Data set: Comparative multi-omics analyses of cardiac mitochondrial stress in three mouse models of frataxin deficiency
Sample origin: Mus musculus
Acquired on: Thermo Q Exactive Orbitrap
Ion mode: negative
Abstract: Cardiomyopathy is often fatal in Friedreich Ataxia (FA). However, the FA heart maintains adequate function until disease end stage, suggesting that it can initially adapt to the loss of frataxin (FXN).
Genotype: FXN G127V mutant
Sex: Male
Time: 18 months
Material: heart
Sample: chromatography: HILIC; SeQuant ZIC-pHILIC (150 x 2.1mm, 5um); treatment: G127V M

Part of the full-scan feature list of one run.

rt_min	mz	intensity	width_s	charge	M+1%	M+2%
10.93	152.872	1.5e5	14	-	-	-
10.93	94.925	1.4e5	14	-	-	-
10.93	148.061	1.2e5	12	-	-	-
10.95	377.085	1.2e6	14	1	15	31
10.95	214.048	8.7e5	11	1	6	-
10.95	80.917	3.4e5	12	-	-	-
10.97	104.035	4.4e6	12	1	3	-
10.97	101.024	4.4e5	48	-	-	-
10.97	78.919	3.1e5	12	-	-	-
10.97	421.035	1.6e5	10	-	-	-
10.97	305.045	1.4e5	22	1	16	-
10.99	174.088	1.7e6	16	1	6	-
10.99	131.082	5.0e5	7	1	6	-
10.99	210.065	3.0e5	7	-	-	-
10.99	423.033	1.5e5	11	-	-	-
10.99	254.015	1.4e5	6	-	-	-
10.99	256.012	1.3e5	6	-	-	-
11.01	424.033	3.0e5	9	1	15	-
11.01	471.070	2.2e5	10	-	-	-
11.01	360.087	2.2e5	11	1	15	-
11.03	89.024	6.1e6	31	-	-	-
11.03	75.009	6.9e5	61	-	-	-
11.03	404.014	2.8e5	11	1	15	36
11.03	427.980	1.2e5	9	-	-	-
11.05	715.100	1.7e5	13	1	22	-
11.05	521.151	1.3e5	12	1	22	-
11.10	664.117	4.3e6	13	1	24	5
11.10	693.118	2.5e6	11	1	25	6
11.10	73.794	1.9e5	12	-	-	-
11.10	538.082	1.5e5	11	1	24	-
11.12	346.055	2.5e7	13	1	10	2
11.14	88.004	1.2e6	22	-	-	-
11.14	130.087	3.5e5	6	-	-	-
11.14	102.020	1.9e5	421	-	-	-
11.18	529.121	2.0e5	11	1	20	-
11.20	286.060	6.4e5	16	1	9	5
11.20	126.031	4.7e5	146	-	-	-
11.20	428.058	1.7e5	12	1	12	-
11.22	242.080	1.7e6	12	1	7	1
11.22	168.043	8.5e5	12	1	5	-
11.24	653.139	1.1e6	10	1	24	7
11.32	306.076	1.5e7	16	1	11	4
11.32	613.160	3.1e5	11	1	27	-
11.34	151.015	1.1e6	47	-	-	-
11.36	88.004	1.1e6	12	-	-	-
11.36	116.035	5.9e5	53	-	-	-
11.36	130.087	3.6e5	15	-	-	-
11.36	122.025	2.7e5	20	-	-	-
11.38	431.091	1.5e5	16	1	12	-
11.38	635.143	1.4e5	10	1	24	-
11.40	146.046	3.1e7	4	-	-	-
11.40	195.051	1.0e6	15	1	7	2
11.40	324.093	7.5e5	12	1	11	-
11.40	328.058	3.4e5	16	-	-	-
11.40	155.002	2.8e5	20	-	-	-
11.44	88.040	5.1e5	5	-	-	-
11.44	130.087	3.5e5	5	-	-	-
11.44	168.027	1.7e5	18	-	-	-
11.46	146.046	8.0e7	5	1	6	1
11.46	151.015	1.0e6	5	-	-	-
11.48	89.024	5.2e6	9	-	-	-
11.48	228.049	1.5e5	18	-	-	-
11.50	102.056	2.2e6	12	1	4	-
11.50	146.040	6.7e5	11	-	-	-
11.50	196.028	6.4e5	12	1	7	5
11.50	146.041	4.3e5	7	-	-	-
11.50	147.043	3.2e5	13	-	-	-
11.50	146.054	2.3e5	11	-	-	-
11.50	331.046	2.0e5	12	-	-	-
11.50	293.099	1.5e5	11	1	13	-
11.52	315.081	1.4e6	11	1	10	2
11.52	146.052	6.9e5	12	-	-	-
11.52	146.050	5.7e5	11	-	-	-
11.52	129.039	5.4e5	48	1	10	-
11.52	337.063	3.6e5	13	-	-	-
11.52	74.025	3.0e5	18	-	-	-
11.52	146.038	2.8e5	12	-	-	-
11.52	682.127	2.4e5	15	1	26	-
11.52	146.091	2.1e5	7	-	-	-
11.52	145.999	2.0e5	12	-	-	-
11.52	146.055	1.8e5	10	-	-	-
11.54	128.035	9.5e6	43	1	0	1
11.54	286.060	8.3e5	12	1	11	-
11.54	103.040	4.2e5	66	-	-	-
11.56	151.015	1.1e6	6	-	-	-
11.56	116.035	5.6e5	72	1	5	3
11.56	245.971	1.3e5	16	-	-	-
11.58	117.019	1.3e6	7	-	-	-
11.58	88.004	1.1e6	40	-	-	-
11.58	112.999	3.6e5	14	-	-	-
11.61	229.083	1.9e5	12	-	-	-
11.61	272.054	1.3e5	12	-	-	-
11.63	382.550	4.8e5	16	2	25	-
11.63	301.065	4.3e5	6	1	10	-
11.63	155.001	2.7e5	11	-	-	-
11.63	160.061	1.3e5	12	-	-	-
11.65	122.025	2.7e5	21	-	-	-
11.67	149.994	3.8e6	250	-	-	-
11.67	151.015	1.1e6	220	-	-	-
11.67	165.019	1.0e6	16	1	8	-
11.67	135.971	3.2e5	64	-	-	-
11.67	105.960	1.8e5	279	-	-	-
11.67	218.067	1.7e5	15	1	11	-
11.69	547.121	1.8e5	13	1	18	-
11.69	132.071	1.2e5	6	-	-	-
11.71	115.004	5.5e5	16	-	-	-
11.71	620.136	1.3e5	10	1	20	-
11.73	132.030	4.1e7	15	1	0	1
11.73	89.024	5.0e6	33	-	-	-
11.73	133.033	1.9e6	15	1	2	-
11.73	88.040	8.9e5	26	1	2	-
11.73	101.024	5.1e5	27	-	-	-
11.73	114.020	4.9e5	43	1	5	-
11.75	117.019	1.3e6	33	-	-	-
11.77	442.069	1.6e5	11	1	16	-
11.79	287.050	1.2e6	14	1	10	-
11.79	309.031	1.4e5	14	-	-	-
11.79	124.004	1.3e5	397	-	-	-
11.81	188.056	1.6e5	13	1	9	-
11.84	122.025	2.5e5	12	-	-	-
11.84	214.033	1.5e5	17	-	-	-
11.86	155.002	2.7e5	22	-	-	-
11.86	145.050	1.6e5	37	-	-	-
11.88	161.045	2.7e5	10	-	-	-
11.90	215.033	2.6e5	7	-	-	-
11.92	239.077	1.7e6	18	1	10	2
11.92	179.056	1.2e6	15	1	7	1
11.92	382.100	2.8e5	8	1	16	-
11.92	200.056	1.3e5	10	-	-	-
11.92	204.051	1.2e5	9	-	-	-
11.94	304.044	3.8e5	6	1	9	-
11.97	248.984	1.5e5	8	-	-	-
11.97	78.959	1.3e5	5	-	-	-
11.97	554.113	1.2e5	6	-	-	-
11.99	253.009	3.0e5	19	1	6	-
11.99	402.986	2.9e5	13	-	-	-
11.99	170.998	1.3e5	9	-	-	-
12.01	175.025	2.8e5	15	1	7	-
12.03	365.002	3.1e5	15	1	7	-
12.05	171.006	2.1e7	14	1	3	1
12.05	343.020	1.0e7	11	1	7	3
12.05	515.033	6.6e5	9	1	12	5
12.05	270.932	5.5e5	14	-	-	-
12.05	537.016	2.4e5	13	1	14	-
12.07	229.012	1.3e6	14	1	6	2
12.07	401.025	7.8e5	10	1	10	3
12.09	140.012	9.8e5	18	-	-	-
12.14	174.040	3.2e6	8	1	7	1
12.14	346.055	7.5e5	12	-	-	-
12.14	558.064	1.9e5	14	1	19	-
12.18	363.033	8.0e5	22	1	11	3
12.18	381.044	3.8e5	19	-	-	-
12.20	382.042	2.6e5	9	-	-	-
12.22	323.028	2.7e5	14	-	-	-
12.22	156.030	1.6e5	406	-	-	-
12.24	78.959	3.2e5	23	-	-	-
12.24	155.002	2.7e5	24	-	-	-
12.26	210.028	2.6e6	13	1	4	1
12.26	192.018	2.6e5	13	-	-	-
12.26	232.010	2.5e5	13	-	-	-
12.26	421.064	1.7e5	10	1	8	-
12.31	303.033	1.3e5	16	-	-	-
12.33	255.075	2.7e5	14	1	7	-
12.35	191.020	2.3e6	21	-	-	-
12.37	147.030	2.3e6	32	1	6	1
12.37	209.030	6.8e5	19	-	-	-
12.37	239.034	5.1e5	13	1	7	5
12.37	243.027	4.5e5	13	1	8	-
12.37	426.022	4.1e5	19	1	14	-
12.37	111.020	2.4e5	384	-	-	-
12.37	302.533	1.4e5	14	-	-	-
12.37	419.068	1.3e5	15	1	23	-
12.39	129.019	1.7e6	23	1	6	1
12.39	606.074	6.7e5	15	-	-	-
12.39	101.024	5.4e5	29	-	-	-
12.39	112.999	3.5e5	61	1	5	-
12.39	401.057	2.5e5	15	1	14	-
12.42	87.009	5.6e5	42	-	-	-
12.42	122.025	2.6e5	19	-	-	-
12.42	383.047	2.3e5	15	1	12	-
12.44	369.021	2.3e5	9	1	12	-
12.44	333.059	2.0e5	11	-	-	-
12.44	192.023	1.5e5	21	-	-	-
12.46	445.052	2.9e5	13	1	15	-
12.46	135.030	2.1e5	18	-	-	-
12.48	347.039	6.1e6	14	1	11	2
12.48	96.969	1.8e6	4	-	-	-
12.48	155.002	2.8e5	29	-	-	-
12.48	695.086	2.7e5	10	1	25	-
12.48	607.077	1.5e5	14	1	26	-
12.48	421.039	1.5e5	6	-	-	-
12.50	119.035	2.6e6	421	-	-	-
12.50	224.023	7.4e5	9	1	6	4
12.52	89.024	4.4e6	28	-	-	-
12.52	88.004	1.1e6	29	-	-	-
12.52	288.997	2.3e5	9	-	-	-
12.52	307.007	2.1e5	7	-	-	-
12.54	117.024	4.9e5	15	-	-	-
12.54	117.015	4.1e5	6	-	-	-
12.54	268.983	3.1e5	15	-	-	-
12.54	122.025	2.9e5	11	-	-	-
12.54	117.013	1.7e5	9	-	-	-
12.56	445.016	1.7e6	11	1	11	3
12.56	229.012	9.9e5	14	1	5	-
12.56	99.009	9.5e5	9	1	4	-
12.56	112.986	6.2e5	6	-	-	-
12.56	326.989	6.1e5	13	1	7	-
12.56	542.993	2.2e5	11	1	13	-
12.58	117.019	6.2e7	15	1	5	1
12.58	89.024	3.7e6	6	-	-	-
12.58	73.029	1.7e6	15	1	4	-
12.60	214.996	6.8e5	11	1	5	-
12.60	130.087	3.7e5	75	-	-	-
12.60	174.947	2.0e5	19	-	-	-
12.62	96.969	2.5e7	9	1	0	1
12.62	78.959	1.7e6	9	-	-	-
12.62	129.019	7.2e5	31	-	-	-
12.62	103.040	3.8e5	10	-	-	-
12.62	132.946	2.8e5	16	-	-	-
12.62	117.052	1.6e5	16	-	-	-
12.62	117.025	1.5e5	15	-	-	-
12.65	194.946	2.4e7	15	1	0	2
12.65	176.936	8.1e6	14	-	-	-
12.65	292.923	7.1e6	16	1	1	3
12.65	512.822	7.4e5	15	1	6	5
12.65	414.846	6.0e5	14	1	6	-
12.65	488.877	3.4e5	15	-	-	-
12.65	586.854	1.7e5	14	-	-	-
12.67	390.900	1.1e6	16	-	-	-
12.67	334.880	1.5e5	30	-	-	-
12.67	96.966	1.5e5	15	-	-	-
12.67	158.925	1.4e5	11	-	-	-
12.67	178.940	1.2e5	13	-	-	-
12.71	96.969	2.2e7	9	-	-	-
12.71	610.798	1.7e5	18	-	-	-
12.75	88.004	1.1e6	148	1	3	-
12.75	87.009	4.2e5	28	-	-	-
12.75	112.999	3.5e5	28	-	-	-
12.77	89.024	4.2e6	29	-	-	-
12.77	138.020	2.3e5	291	-	-	-
12.77	510.859	2.0e5	24	-	-	-
12.79	412.882	6.8e5	26	-	-	-
12.79	314.905	6.0e5	38	-	-	-
12.79	259.022	5.4e5	21	1	9	-
12.79	356.999	3.4e5	21	1	9	-
12.82	135.945	1.5e5	27	-	-	-
12.86	196.895	6.8e5	22	-	-	-
12.86	135.030	2.5e5	20	-	-	-
12.88	110.025	3.2e5	463	-	-	-
12.88	122.025	2.8e5	29	-	-	-
12.93	207.014	1.5e5	20	-	-	-
12.97	216.928	3.5e5	40	-	-	-
12.97	103.004	2.2e5	16	-	-	-
12.97	254.913	1.4e5	16	-	-	-
12.99	145.014	1.2e5	12	-	-	-
13.01	101.024	5.3e5	24	-	-	-
13.04	336.887	1.2e5	28	-	-	-
13.15	115.004	1.9e6	7	-	-	-
13.17	230.991	2.0e5	17	-	-	-
13.19	130.087	3.3e5	33	-	-	-
13.19	155.002	2.6e5	30	-	-	-
13.21	133.014	4.3e7	16	1	0	1
13.21	134.017	1.9e6	16	1	1	1
13.21	252.973	1.7e5	16	-	-	-
13.21	274.025	1.3e5	12	-	-	-
13.23	275.022	5.7e5	12	1	8	-
13.23	308.992	1.4e5	12	-	-	-
13.26	112.052	1.5e6	21	-	-	-
13.28	122.025	2.8e5	31	-	-	-
13.28	133.018	2.4e5	16	-	-	-
13.30	115.004	2.9e6	17	1	4	1
13.30	362.051	7.4e5	16	1	13	-
13.30	71.014	1.9e5	20	-	-	-
13.34	565.047	4.2e5	13	1	17	6
13.37	89.024	3.9e6	18	-	-	-
13.43	259.022	1.1e6	16	1	7	2
13.43	356.999	3.1e5	15	1	7	-
13.45	96.969	2.0e6	7	-	-	-
13.50	105.019	2.6e5	363	-	-	-
13.59	89.024	3.3e6	5	-	-	-
13.61	178.973	3.0e5	114	-	-	-
13.61	155.002	2.5e5	17	-	-	-
13.68	89.024	3.7e6	32	-	-	-
13.68	112.052	1.4e6	165	-	-	-
13.68	207.014	8.0e5	23	1	6	2
13.70	135.030	2.0e6	23	1	4	-
13.81	191.020	4.2e5	65	-	-	-
13.81	155.002	2.5e5	12	-	-	-
13.85	611.144	1.2e6	15	1	25	10
13.85	305.069	1.2e6	15	2	21	-
13.85	633.126	1.8e5	15	1	22	9
14.01	122.025	3.0e5	35	-	-	-
14.01	155.002	2.4e5	12	-	-	-
14.03	89.024	3.6e6	10	-	-	-
14.15	101.024	5.0e5	83	-	-	-
14.19	89.024	3.6e6	18	-	-	-
14.21	332.031	1.6e5	16	2	25	-
14.26	194.906	1.8e5	35	-	-	-
14.30	289.068	4.9e5	15	1	10	-
14.30	271.057	1.2e5	15	1	12	-
14.40	88.988	2.7e5	16	-	-	-
14.44	387.035	1.9e5	7	1	10	-
14.49	89.024	3.2e6	15	-	-	-
14.51	204.999	3.0e5	30	1	7	-
14.53	98.956	2.3e5	15	-	-	-
14.55	194.927	6.1e6	12	1	0	9
14.55	96.960	2.8e6	16	-	-	-
14.57	216.909	5.6e5	16	-	-	-
14.57	302.966	1.8e5	15	1	7	-
14.60	336.016	7.3e5	16	1	7	5
14.60	194.936	2.2e5	20	-	-	-
14.62	216.918	1.3e5	23	-	-	-
14.62	433.983	1.2e5	13	-	-	-
14.64	174.937	1.9e5	19	-	-	-
14.71	89.024	3.5e6	14	-	-	-
14.71	138.971	3.1e5	11	-	-	-
14.78	194.906	1.7e5	16	-	-	-
14.89	178.973	2.4e5	171	-	-	-
15.00	173.009	9.8e5	16	1	7	1
15.03	89.024	3.5e6	37	-	-	-
15.03	129.019	7.9e5	160	-	-	-
15.03	101.024	4.9e5	47	-	-	-
15.03	111.009	3.3e5	37	1	8	-
15.03	122.025	3.1e5	28	-	-	-
15.05	87.009	4.4e5	154	-	-	-
15.07	191.020	6.5e6	23	1	7	2
15.07	155.002	2.6e5	30	-	-	-
15.32	230.530	1.6e5	18	2	19	-
15.43	155.002	2.4e5	20	-	-	-
15.57	110.025	3.5e5	156	-	-	-
15.68	155.002	2.3e5	7	-	-	-
15.80	145.098	1.4e6	23	1	7	-
15.82	88.004	1.0e6	32	-	-	-
15.82	155.002	2.4e5	5	-	-	-
15.84	89.024	3.5e6	27	-	-	-
15.84	129.019	5.0e5	35	-	-	-
15.84	122.025	3.1e5	11	-	-	-
16.07	155.002	2.5e5	18	-	-	-
16.11	89.024	3.5e6	16	-	-	-
16.13	112.999	3.5e5	263	-	-	-
16.13	122.025	3.3e5	20	-	-	-
16.16	101.024	5.2e5	35	-	-	-
16.24	89.024	3.4e6	9	-	-	-
16.24	255.107	1.4e5	27	-	-	-
16.29	173.104	1.1e6	25	1	7	-
16.53	194.906	9.7e5	80	-	-	-
16.53	136.892	2.6e5	77	-	-	-
16.56	89.024	3.4e6	42	-	-	-
16.56	112.052	1.0e6	75	-	-	-
16.56	134.895	8.2e5	77	-	-	-
16.56	122.025	3.5e5	18	-	-	-
16.56	195.906	1.5e5	80	-	-	-
16.81	155.002	2.3e5	15	-	-	-
16.83	87.009	4.6e5	81	-	-	-
17.03	155.002	2.4e5	12	-	-	-
17.06	116.929	1.3e6	80	-	-	-
17.10	89.024	3.3e6	18	-	-	-
17.10	109.041	3.0e5	363	-	-	-
17.10	114.020	2.7e5	258	-	-	-
17.10	117.929	1.5e5	77	-	-	-
17.15	87.009	4.6e5	29	-	-	-
17.26	112.986	7.5e5	239	-	-	-
17.35	155.002	2.4e5	22	-	-	-
17.40	179.014	4.4e5	199	-	-	-
17.44	89.024	3.6e6	22	-	-	-
17.44	75.009	8.3e5	324	-	-	-
17.44	101.024	5.4e5	75	-	-	-
17.44	129.019	5.3e5	75	-	-	-
17.44	103.040	4.3e5	292	-	-	-
17.44	110.025	3.9e5	106	-	-	-
17.44	122.025	3.8e5	38	1	7	-
17.44	127.015	3.2e5	383	1	7	-
17.49	221.025	5.1e5	203	-	-	-
17.49	99.006	1.8e5	103	-	-	-
17.49	223.020	1.6e5	50	-	-	-
17.49	116.972	1.3e5	64	-	-	-
17.51	141.017	3.0e6	165	1	4	-
17.51	124.040	2.5e5	367	-	-	-
